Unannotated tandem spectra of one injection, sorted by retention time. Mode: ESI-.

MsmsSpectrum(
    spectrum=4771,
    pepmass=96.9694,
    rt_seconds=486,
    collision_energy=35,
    m_z=np.array([78.9585, 79.9568, 57.8158, 55.1491]),
    i=np.array([999, 405, 22, 21])
)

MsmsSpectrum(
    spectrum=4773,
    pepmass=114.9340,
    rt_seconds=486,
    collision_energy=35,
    m_z=np.array([97.9307, 114.9333, 88.1164, 56.0854]),
    i=np.array([999, 782, 84, 61])
)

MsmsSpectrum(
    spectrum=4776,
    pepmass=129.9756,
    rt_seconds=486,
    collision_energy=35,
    m_z=np.array([61.9878, 88.0397, 58.0869]),
    i=np.array([999, 242, 80])
)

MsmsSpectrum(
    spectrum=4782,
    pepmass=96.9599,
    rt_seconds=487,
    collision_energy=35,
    m_z=np.array([96.9595, 78.9585, 79.9568]),
    i=np.array([999, 852, 342])
)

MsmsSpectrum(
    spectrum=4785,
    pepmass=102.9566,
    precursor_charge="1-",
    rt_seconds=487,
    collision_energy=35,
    m_z=np.array([97.1035, 68.3373, 50.0035, 61.8266, 54.4716, 68.5398]),
    i=np.array([999, 903, 883, 874, 852, 839])
)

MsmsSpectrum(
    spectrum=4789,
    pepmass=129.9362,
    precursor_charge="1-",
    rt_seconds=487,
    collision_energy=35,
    m_z=np.array([61.9878, 88.0397, 67.0716, 60.0231]),
    i=np.array([999, 240, 103, 75])
)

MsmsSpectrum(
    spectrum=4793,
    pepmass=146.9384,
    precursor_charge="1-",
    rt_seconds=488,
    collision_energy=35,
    m_z=np.array([61.9878, 102.9313, 100.9253, 67.9532, 102.9372, 136.8921]),
    i=np.array([999, 215, 60, 46, 44, 44])
)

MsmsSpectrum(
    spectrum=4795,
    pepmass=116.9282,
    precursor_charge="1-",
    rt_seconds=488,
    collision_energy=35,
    m_z=np.array([99.9252, 116.9278, 100.9253]),
    i=np.array([999, 989, 60])
)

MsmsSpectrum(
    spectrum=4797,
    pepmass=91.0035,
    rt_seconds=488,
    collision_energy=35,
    m_z=np.array([53.2361, 68.2753, 83.6954, 87.6508, 53.6247, 75.9654, 66.9688]),
    i=np.array([999, 858, 856, 847, 820, 810, 779])
)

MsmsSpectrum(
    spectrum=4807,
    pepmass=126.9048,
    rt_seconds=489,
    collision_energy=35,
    m_z=np.array([126.9042, 58.1880, 79.2090, 62.1186, 62.7503, 83.0626, 61.2848, 57.8871]),
    i=np.array([999, 116, 111, 107, 106, 105, 104, 104])
)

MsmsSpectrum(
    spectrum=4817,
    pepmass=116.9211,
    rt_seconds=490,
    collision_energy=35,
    m_z=np.array([99.9251, 100.9253]),
    i=np.array([999, 52])
)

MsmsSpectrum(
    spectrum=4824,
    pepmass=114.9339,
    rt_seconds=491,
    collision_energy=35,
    m_z=np.array([97.9307, 114.9333, 80.6171, 83.8477, 100.1718, 94.6687, 52.6186, 59.2100, 75.2889, 87.6085, 65.8486]),
    i=np.array([999, 879, 84, 76, 76, 75, 68, 67, 66, 65, 64])
)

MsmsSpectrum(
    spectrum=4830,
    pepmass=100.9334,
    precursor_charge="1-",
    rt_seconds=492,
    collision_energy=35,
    m_z=np.array([91.9852, 73.0639, 74.9035]),
    i=np.array([999, 966, 910])
)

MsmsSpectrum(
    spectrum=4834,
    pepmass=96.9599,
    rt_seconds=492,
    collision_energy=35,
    m_z=np.array([96.9595, 78.9585, 79.9567, 62.9788]),
    i=np.array([999, 926, 379, 19])
)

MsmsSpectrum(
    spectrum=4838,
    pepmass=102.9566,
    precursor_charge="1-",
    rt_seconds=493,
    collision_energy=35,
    m_z=np.array([86.6033, 80.0259, 85.7194, 64.5760, 57.2195]),
    i=np.array([999, 975, 963, 938, 931])
)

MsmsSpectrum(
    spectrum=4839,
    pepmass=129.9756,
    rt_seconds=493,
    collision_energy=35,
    m_z=np.array([61.9879, 88.0397, 80.7425, 90.3645, 52.2746]),
    i=np.array([999, 193, 83, 81, 78])
)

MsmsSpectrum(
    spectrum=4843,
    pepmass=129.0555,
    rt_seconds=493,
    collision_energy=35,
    m_z=np.array([98.9385, 97.9306, 113.9253, 96.8973]),
    i=np.array([999, 103, 39, 37])
)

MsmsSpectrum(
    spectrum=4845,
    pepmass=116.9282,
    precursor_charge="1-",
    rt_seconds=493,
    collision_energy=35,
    m_z=np.array([99.9252, 116.9278, 100.9253]),
    i=np.array([999, 937, 43])
)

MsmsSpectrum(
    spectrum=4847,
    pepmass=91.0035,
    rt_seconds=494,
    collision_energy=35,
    m_z=np.array([58.8031, 89.1951, 53.6562, 59.6224]),
    i=np.array([999, 861, 846, 773])
)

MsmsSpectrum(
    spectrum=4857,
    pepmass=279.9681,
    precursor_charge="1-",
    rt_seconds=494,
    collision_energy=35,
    m_z=np.array([151.0391, 235.9772, 135.9011, 136.0154, 93.1042, 52.0753, 150.8714, 165.9232]),
    i=np.array([999, 291, 191, 125, 124, 119, 113, 104])
)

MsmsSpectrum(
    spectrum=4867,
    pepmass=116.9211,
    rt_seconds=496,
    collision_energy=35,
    m_z=np.array([99.9251, 100.9253]),
    i=np.array([999, 64])
)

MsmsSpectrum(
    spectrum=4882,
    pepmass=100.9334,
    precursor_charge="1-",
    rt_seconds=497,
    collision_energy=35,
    m_z=np.array([57.8903, 66.0794, 57.9081]),
    i=np.array([999, 970, 907])
)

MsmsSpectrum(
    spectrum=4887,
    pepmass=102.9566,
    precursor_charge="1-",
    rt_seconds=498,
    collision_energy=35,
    m_z=np.array([78.4967, 61.0587, 69.4447, 61.2112]),
    i=np.array([999, 951, 947, 864])
)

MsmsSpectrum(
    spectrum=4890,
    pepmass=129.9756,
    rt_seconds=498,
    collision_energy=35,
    m_z=np.array([61.9879, 88.0397, 128.1626, 97.9336, 88.0987]),
    i=np.array([999, 242, 87, 86, 79])
)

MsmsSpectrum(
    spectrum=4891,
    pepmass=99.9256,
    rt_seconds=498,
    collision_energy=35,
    m_z=np.array([99.9251, 51.2202, 90.5599, 84.9943, 50.4241, 58.3229]),
    i=np.array([999, 230, 219, 213, 210, 187])
)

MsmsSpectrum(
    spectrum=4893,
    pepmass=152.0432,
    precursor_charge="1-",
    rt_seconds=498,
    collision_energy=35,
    m_z=np.array([108.0450, 152.0425, 93.0294, 117.8525, 50.0525, 64.8896]),
    i=np.array([999, 810, 725, 235, 202, 167])
)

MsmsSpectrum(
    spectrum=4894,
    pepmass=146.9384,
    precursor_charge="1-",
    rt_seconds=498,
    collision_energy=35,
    m_z=np.array([61.9878, 102.9313, 70.9458, 83.9511, 70.9793]),
    i=np.array([999, 447, 66, 60, 58])
)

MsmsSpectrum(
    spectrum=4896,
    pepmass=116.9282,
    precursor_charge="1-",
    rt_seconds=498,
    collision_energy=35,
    m_z=np.array([99.9251, 116.9278, 100.9253]),
    i=np.array([999, 960, 59])
)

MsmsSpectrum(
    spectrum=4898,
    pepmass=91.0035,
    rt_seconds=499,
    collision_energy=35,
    m_z=np.array([80.3058, 57.1384, 51.3072, 51.3655]),
    i=np.array([999, 885, 867, 817])
)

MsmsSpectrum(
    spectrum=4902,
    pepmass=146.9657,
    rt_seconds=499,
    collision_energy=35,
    m_z=np.array([61.9878, 102.9313, 102.9371, 89.0239, 100.9327, 127.9799]),
    i=np.array([999, 367, 136, 81, 67, 55])
)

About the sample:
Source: Homo sapiens
MS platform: Thermo Fusion Tribrid Orbitrap
Study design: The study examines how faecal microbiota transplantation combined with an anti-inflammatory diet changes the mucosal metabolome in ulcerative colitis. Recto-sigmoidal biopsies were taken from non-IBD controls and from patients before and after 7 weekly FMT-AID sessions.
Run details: treatment: none (non-IBD control); clinical group: non-IBD control; material: colon biopsy; factor: Control; chromatography: Reversed phase; ACQUITY UPLC CSH C18 (100 x 1 mm, 1.7 um)
Project: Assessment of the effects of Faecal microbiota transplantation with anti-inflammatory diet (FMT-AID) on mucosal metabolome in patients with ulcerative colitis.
